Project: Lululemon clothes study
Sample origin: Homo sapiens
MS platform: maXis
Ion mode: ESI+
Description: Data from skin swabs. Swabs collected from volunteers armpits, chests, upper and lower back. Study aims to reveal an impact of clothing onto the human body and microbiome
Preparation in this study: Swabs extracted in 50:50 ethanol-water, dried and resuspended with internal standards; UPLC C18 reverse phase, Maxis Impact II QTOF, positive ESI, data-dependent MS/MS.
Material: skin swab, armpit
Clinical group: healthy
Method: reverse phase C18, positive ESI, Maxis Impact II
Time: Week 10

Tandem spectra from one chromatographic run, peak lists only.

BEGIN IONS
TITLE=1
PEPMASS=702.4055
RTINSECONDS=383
247.209 3
282.192 3
320.188 3
325.156 3
437.301 3
605.292 4
605.344 8
605.423 100
606.429 26
607.424 4
699.406 4
END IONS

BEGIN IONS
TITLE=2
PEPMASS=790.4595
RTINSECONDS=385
107.090 5
121.067 6
133.065 6
133.101 7
151.040 5
184.070 6
260.105 5
302.081 5
527.260 5
553.329 5
693.343 5
693.474 100
694.482 57
695.484 18
769.152 5
773.429 6
787.470 6
788.455 6
END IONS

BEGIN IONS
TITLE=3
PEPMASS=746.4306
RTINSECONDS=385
213.111 8
227.132 6
246.158 5
251.133 6
273.176 6
325.163 6
378.307 6
617.401 5
631.435 5
637.896 7
649.447 100
649.558 6
650.454 42
651.456 25
652.457 6
702.381 7
725.903 6
743.385 10
END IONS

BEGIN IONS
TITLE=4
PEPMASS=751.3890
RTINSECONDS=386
123.032 6
207.070 6
227.136 6
259.241 7
265.149 7
377.138 7
415.264 6
418.749 6
631.431 21
632.445 9
649.454 8
650.452 16
651.455 21
731.493 7
733.520 6
748.879 6
749.433 17
751.388 100
END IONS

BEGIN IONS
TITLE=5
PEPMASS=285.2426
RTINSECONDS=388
95.088 60
121.106 50
123.109 44
125.102 71
130.097 65
135.115 46
178.171 63
186.156 44
196.178 54
214.179 44
231.183 48
231.214 52
247.237 50
248.242 96
249.149 52
265.247 100
266.257 69
267.166 52
END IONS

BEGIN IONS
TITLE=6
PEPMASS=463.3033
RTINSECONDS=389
85.096 16
99.081 14
128.074 13
137.059 15
165.090 14
179.180 12
183.166 18
239.187 15
261.162 15
284.182 18
329.288 17
444.312 15
445.362 14
445.437 13
446.329 14
452.243 20
461.353 16
463.305 100
END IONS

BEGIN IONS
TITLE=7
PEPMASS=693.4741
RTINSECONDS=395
99.085 5
101.098 7
117.091 3
135.105 3
155.018 3
157.125 10
191.133 3
251.173 4
253.140 3
359.221 3
419.258 4
465.337 4
678.409 4
690.513 4
690.590 3
690.685 4
691.399 4
693.471 100
END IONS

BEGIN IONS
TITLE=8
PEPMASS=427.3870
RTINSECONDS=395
99.045 27
111.081 25
113.133 28
157.098 24
159.116 26
177.125 27
189.050 27
243.108 25
283.183 25
284.226 28
323.312 25
324.326 100
324.674 30
326.691 25
354.184 25
411.009 25
425.344 36
427.384 53
END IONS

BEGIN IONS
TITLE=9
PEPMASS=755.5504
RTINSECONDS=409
99.081 46
100.083 6
115.076 9
117.092 10
157.123 100
158.127 8
159.138 9
175.132 12
215.165 43
216.165 6
231.161 5
233.174 18
234.175 5
273.205 20
291.213 9
349.256 5
752.522 7
755.550 19
END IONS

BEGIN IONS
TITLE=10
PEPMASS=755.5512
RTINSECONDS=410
99.081 26
100.086 17
101.095 14
115.074 12
157.122 100
158.123 15
175.134 16
215.164 57
216.168 13
233.175 21
259.145 12
273.205 20
274.209 21
291.208 19
447.352 12
751.509 13
753.427 14
755.541 29
END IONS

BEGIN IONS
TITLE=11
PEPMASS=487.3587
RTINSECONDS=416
99.117 12
167.089 12
175.143 11
189.119 15
205.120 13
207.001 14
239.213 14
315.271 14
347.317 18
361.236 12
389.250 12
434.793 14
449.335 13
453.299 14
464.248 12
469.179 12
472.424 11
487.360 100
END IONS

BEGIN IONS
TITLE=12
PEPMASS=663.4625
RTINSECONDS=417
95.084 9
205.148 7
207.101 6
231.138 8
238.135 7
266.200 7
307.170 8
321.229 7
322.242 7
323.238 7
338.113 10
370.254 8
419.320 10
421.153 7
479.277 7
629.436 8
661.407 8
663.469 100
END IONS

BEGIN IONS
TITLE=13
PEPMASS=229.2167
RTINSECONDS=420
83.053 12
89.058 14
90.065 18
99.085 14
101.033 14
101.069 17
103.071 13
109.105 14
110.104 12
115.076 11
117.092 16
131.076 12
135.050 13
153.137 16
155.088 16
159.139 14
209.187 18
229.220 100
END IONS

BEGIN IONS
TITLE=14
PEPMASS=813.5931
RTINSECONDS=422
99.081 24
101.097 5
115.076 15
117.091 16
157.123 100
158.129 10
175.134 18
215.164 42
216.170 7
233.174 17
273.205 12
291.217 8
331.246 4
332.248 4
349.260 9
407.303 4
425.308 4
813.594 9
END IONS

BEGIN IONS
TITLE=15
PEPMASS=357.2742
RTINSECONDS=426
79.993 17
97.068 15
97.083 17
97.105 16
99.079 15
115.086 15
115.114 27
116.873 14
117.092 86
119.094 15
173.156 32
175.133 100
191.162 15
224.988 15
233.176 25
281.233 18
338.319 16
338.345 16
END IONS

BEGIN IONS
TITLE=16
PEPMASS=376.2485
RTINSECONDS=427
115.110 15
144.083 21
163.146 14
173.152 17
174.094 21
191.072 17
203.112 46
209.066 15
231.102 17
232.136 19
249.103 24
261.154 35
289.142 39
295.269 31
345.174 19
347.174 27
347.721 15
376.252 100
END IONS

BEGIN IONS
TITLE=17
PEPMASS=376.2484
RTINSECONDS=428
121.102 22
176.086 25
180.971 28
203.106 53
205.075 34
211.148 26
223.131 34
232.134 57
245.197 39
249.099 45
289.130 25
297.843 30
303.159 28
307.134 23
347.173 53
347.225 38
348.192 30
376.248 100
END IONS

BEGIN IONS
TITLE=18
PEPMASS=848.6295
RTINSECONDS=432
111.115 13
113.135 15
133.085 41
141.160 12
151.108 12
156.061 15
248.915 12
267.006 12
286.278 13
350.266 14
358.327 13
395.327 13
515.264 62
516.269 19
559.277 19
806.560 12
833.621 12
848.628 100
END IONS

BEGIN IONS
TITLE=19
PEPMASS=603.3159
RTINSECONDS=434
85.097 10
101.063 11
117.088 10
180.037 11
194.067 14
199.031 12
243.116 10
269.166 12
329.309 12
356.216 11
439.311 10
471.360 14
523.360 18
523.420 55
524.329 19
524.433 18
601.401 19
603.317 100
END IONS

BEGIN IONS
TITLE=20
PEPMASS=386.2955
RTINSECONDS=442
99.081 7
101.095 8
115.077 22
115.112 52
117.092 100
118.094 8
173.154 15
175.134 66
176.135 7
233.174 22
234.176 9
291.217 9
309.228 8
349.256 7
350.380 8
367.273 13
368.388 15
369.386 8
END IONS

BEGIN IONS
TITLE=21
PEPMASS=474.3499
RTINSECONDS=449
81.032 18
99.081 69
115.076 24
117.092 94
157.123 100
158.127 22
173.119 10
175.134 55
206.135 12
215.166 24
233.175 37
234.177 9
251.052 11
291.218 20
349.261 10
429.281 8
471.364 23
472.370 12
END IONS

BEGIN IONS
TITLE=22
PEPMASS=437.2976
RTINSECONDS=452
81.034 7
115.115 20
117.093 15
139.071 8
173.048 7
173.154 24
174.158 9
175.130 7
203.112 8
209.072 7
215.125 14
231.196 7
405.762 8
419.370 9
426.810 15
434.787 13
435.288 18
437.300 100
END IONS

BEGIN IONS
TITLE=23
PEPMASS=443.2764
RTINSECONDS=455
117.090 17
189.160 19
192.997 17
209.030 17
231.051 21
233.177 20
244.044 22
247.045 50
248.046 18
249.060 23
304.095 19
307.111 23
347.135 32
362.147 26
365.145 23
420.201 21
441.776 17
443.276 100
END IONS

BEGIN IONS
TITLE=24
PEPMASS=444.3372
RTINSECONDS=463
101.097 8
115.077 9
115.112 42
117.092 100
118.094 6
157.122 4
173.155 17
174.157 8
175.133 59
176.138 6
231.162 4
233.175 26
234.176 5
251.182 4
291.218 9
309.230 4
349.260 3
425.318 4
END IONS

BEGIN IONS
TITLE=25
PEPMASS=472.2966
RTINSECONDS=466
115.110 71
173.153 27
189.006 25
193.016 20
211.029 18
247.045 40
248.045 23
249.063 56
251.061 19
252.057 25
307.106 26
345.143 23
367.145 24
425.185 29
437.337 18
455.370 25
470.792 22
472.295 100
END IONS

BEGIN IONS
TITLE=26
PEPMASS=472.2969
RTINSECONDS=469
115.113 81
125.098 23
137.127 30
173.155 42
191.022 23
209.007 22
217.146 21
231.053 24
247.048 36
249.043 41
249.068 31
261.140 21
307.094 29
363.179 24
365.149 26
455.367 29
456.383 35
472.300 100
END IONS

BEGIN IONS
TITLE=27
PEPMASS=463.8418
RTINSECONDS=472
81.032 44
101.087 24
115.112 100
117.091 28
165.057 30
173.151 59
185.135 43
201.175 25
209.114 28
214.161 26
225.045 25
227.232 29
231.200 38
233.174 24
330.236 25
407.313 25
445.319 31
458.756 31
END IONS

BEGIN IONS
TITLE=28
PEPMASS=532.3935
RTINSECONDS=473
81.032 9
99.081 39
115.075 18
117.091 53
157.123 100
158.126 10
175.133 44
176.136 9
177.120 7
206.141 12
215.165 31
216.167 9
233.176 33
291.219 18
292.223 6
331.249 12
487.325 6
529.408 7
END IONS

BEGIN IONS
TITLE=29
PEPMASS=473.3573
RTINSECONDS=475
99.082 14
101.097 9
115.078 16
115.112 49
116.117 9
117.092 100
118.097 6
173.154 32
174.160 7
175.134 75
176.137 10
231.194 5
233.175 61
234.178 8
291.218 15
309.225 5
349.262 9
407.300 9
END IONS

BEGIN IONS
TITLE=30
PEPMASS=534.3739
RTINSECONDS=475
81.031 80
99.081 77
101.101 29
115.075 27
117.092 43
119.112 34
134.086 27
135.105 26
157.122 100
158.126 63
166.130 30
175.131 43
206.133 30
215.161 71
233.174 85
234.177 35
291.216 40
349.259 28
END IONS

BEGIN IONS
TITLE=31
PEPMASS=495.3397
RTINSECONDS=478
81.031 9
99.082 4
115.112 37
117.091 12
173.155 25
174.157 5
185.135 4
214.154 10
231.197 10
232.197 5
243.175 4
249.204 4
273.164 6
369.256 5
445.277 4
447.291 4
487.323 4
495.340 100
END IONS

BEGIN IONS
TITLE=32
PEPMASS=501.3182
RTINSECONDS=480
115.113 26
117.089 17
173.130 11
173.157 46
175.135 13
189.004 15
191.026 12
247.045 36
248.055 12
249.035 13
249.063 25
250.067 12
305.090 18
307.105 23
307.253 13
423.189 12
425.183 12
501.318 100
END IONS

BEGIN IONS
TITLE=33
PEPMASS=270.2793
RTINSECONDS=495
238.025 28
270.277 100
END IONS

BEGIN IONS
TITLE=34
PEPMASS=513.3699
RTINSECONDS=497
81.032 16
115.075 11
115.113 97
116.115 14
117.092 91
118.096 15
157.122 11
173.154 100
174.157 13
175.133 46
193.142 10
214.156 13
231.198 22
233.175 36
291.215 14
349.257 13
369.261 11
407.298 15
END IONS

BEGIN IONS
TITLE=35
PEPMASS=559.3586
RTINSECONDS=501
115.115 45
117.092 42
173.152 42
174.075 21
175.132 28
191.022 23
194.000 21
207.013 24
209.008 30
233.175 41
247.052 29
249.066 26
251.054 19
305.084 21
307.112 29
465.356 21
541.276 21
559.366 100
END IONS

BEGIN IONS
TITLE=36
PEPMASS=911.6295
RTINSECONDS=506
135.080 12
151.098 14
215.148 11
252.115 10
305.055 13
390.256 10
422.429 12
523.772 12
553.431 11
554.374 11
588.396 11
632.420 11
660.444 13
676.441 13
751.213 12
833.633 11
907.769 13
909.654 100
END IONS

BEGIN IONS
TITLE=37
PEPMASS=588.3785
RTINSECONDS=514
99.082 19
115.114 58
117.092 43
135.099 18
173.152 88
174.069 20
175.133 37
203.087 23
212.024 22
232.113 19
233.170 59
247.046 35
280.174 19
291.217 21
347.134 18
363.125 31
427.176 18
588.385 100
END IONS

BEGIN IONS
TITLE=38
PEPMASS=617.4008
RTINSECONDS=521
115.112 60
173.155 66
174.157 22
175.131 31
191.021 21
231.047 20
231.198 21
232.062 21
233.175 21
247.047 23
249.032 21
249.061 40
307.106 35
310.003 26
321.135 20
349.270 22
463.797 21
617.398 100
END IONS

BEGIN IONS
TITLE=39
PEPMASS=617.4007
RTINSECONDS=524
101.097 20
115.112 50
117.092 46
173.154 74
174.072 16
174.157 16
175.130 30
189.006 14
193.116 14
233.173 33
249.058 30
261.194 16
291.214 23
348.131 14
367.145 17
407.185 17
541.284 14
617.402 100
END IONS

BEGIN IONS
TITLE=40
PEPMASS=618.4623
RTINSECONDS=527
101.097 9
115.076 14
115.112 66
117.092 100
118.095 8
135.102 5
157.122 6
173.154 64
174.157 9
175.134 76
176.136 7
231.158 5
231.195 13
233.175 31
234.178 5
291.215 13
349.259 8
407.298 7
END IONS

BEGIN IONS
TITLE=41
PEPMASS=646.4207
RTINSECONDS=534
101.094 25
115.112 94
116.120 32
117.066 22
117.092 52
118.092 22
173.154 100
175.133 44
190.994 25
191.020 27
202.994 26
231.196 28
233.052 25
249.069 31
262.065 22
307.110 37
349.132 22
646.426 63
END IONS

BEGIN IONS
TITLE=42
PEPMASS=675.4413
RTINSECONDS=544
115.112 64
117.090 63
117.114 37
162.013 34
173.152 76
175.137 35
191.017 50
207.016 33
209.027 41
231.055 49
231.168 30
231.193 35
233.179 100
243.907 32
247.044 29
291.211 41
670.017 31
675.447 70
END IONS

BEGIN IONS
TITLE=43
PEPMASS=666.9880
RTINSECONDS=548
115.097 38
115.113 37
117.091 38
159.129 42
173.155 76
215.165 33
232.202 41
255.153 40
272.196 34
281.199 37
359.255 39
504.317 44
505.335 33
554.429 43
596.476 31
656.014 46
658.997 32
666.992 100
END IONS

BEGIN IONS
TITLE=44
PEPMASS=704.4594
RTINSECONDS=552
114.907 48
115.075 56
115.110 46
173.149 98
189.009 48
247.048 62
249.063 100
261.136 56
263.058 48
289.088 46
307.111 59
347.152 48
368.150 51
402.183 46
504.326 49
612.305 52
625.094 52
655.349 46
END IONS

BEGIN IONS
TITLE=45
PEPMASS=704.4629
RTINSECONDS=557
101.096 8
115.078 10
115.113 65
116.115 8
117.091 100
118.096 8
159.139 11
173.154 78
174.160 8
175.135 45
231.196 23
233.175 32
291.217 20
292.225 12
349.259 8
367.266 7
425.308 7
581.419 8
END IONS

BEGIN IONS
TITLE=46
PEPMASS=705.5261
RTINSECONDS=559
101.097 11
115.077 20
115.112 98
117.092 100
118.096 11
159.138 8
173.155 95
174.157 8
175.133 74
176.137 9
191.166 6
231.195 26
233.174 78
234.177 11
291.216 24
292.221 6
349.256 14
407.301 10
END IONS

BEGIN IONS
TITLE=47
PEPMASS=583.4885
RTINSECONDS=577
95.088 30
121.106 70
130.090 32
136.112 40
137.131 38
142.086 47
149.136 26
161.135 27
184.170 32
203.176 30
233.174 31
262.248 39
305.271 27
334.267 47
335.271 35
354.335 26
364.278 38
583.484 100
END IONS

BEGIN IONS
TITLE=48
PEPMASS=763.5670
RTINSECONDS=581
99.080 19
115.112 78
116.117 19
117.091 72
159.137 14
159.192 14
173.154 100
174.156 14
175.133 79
176.133 13
191.162 21
231.195 48
233.178 50
291.219 40
292.231 17
349.262 12
367.268 12
407.301 21
END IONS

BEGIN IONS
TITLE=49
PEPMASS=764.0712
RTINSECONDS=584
101.096 14
115.077 22
115.113 99
117.093 76
173.119 15
173.155 100
174.158 12
175.134 77
176.139 13
231.191 37
233.177 69
234.179 12
289.239 11
291.217 27
292.225 11
349.254 19
407.301 19
465.342 12
END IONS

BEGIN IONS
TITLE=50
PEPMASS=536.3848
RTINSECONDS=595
115.082 23
115.113 48
117.091 100
118.096 26
135.101 23
157.132 25
173.155 55
175.134 86
175.161 45
193.144 22
215.142 25
233.178 52
234.179 31
255.163 23
349.269 27
350.224 24
389.266 24
407.304 23
END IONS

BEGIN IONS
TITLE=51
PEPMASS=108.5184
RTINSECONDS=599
79.020 31
84.946 26
87.002 44
89.007 27
96.011 31
97.011 24
97.030 23
98.016 100
98.964 23
99.016 23
100.018 32
103.029 25
END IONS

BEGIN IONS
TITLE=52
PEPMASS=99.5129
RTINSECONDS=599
74.944 25
79.000 34
88.001 33
88.024 28
89.002 58
91.008 29
91.022 34
92.003 24
97.012 100
97.028 36
98.009 36
END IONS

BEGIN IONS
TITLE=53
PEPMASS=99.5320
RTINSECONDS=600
79.017 93
82.017 73
84.944 22
88.028 98
88.119 42
90.025 40
90.949 84
92.952 56
94.877 53
97.011 100
97.030 84
98.007 69
END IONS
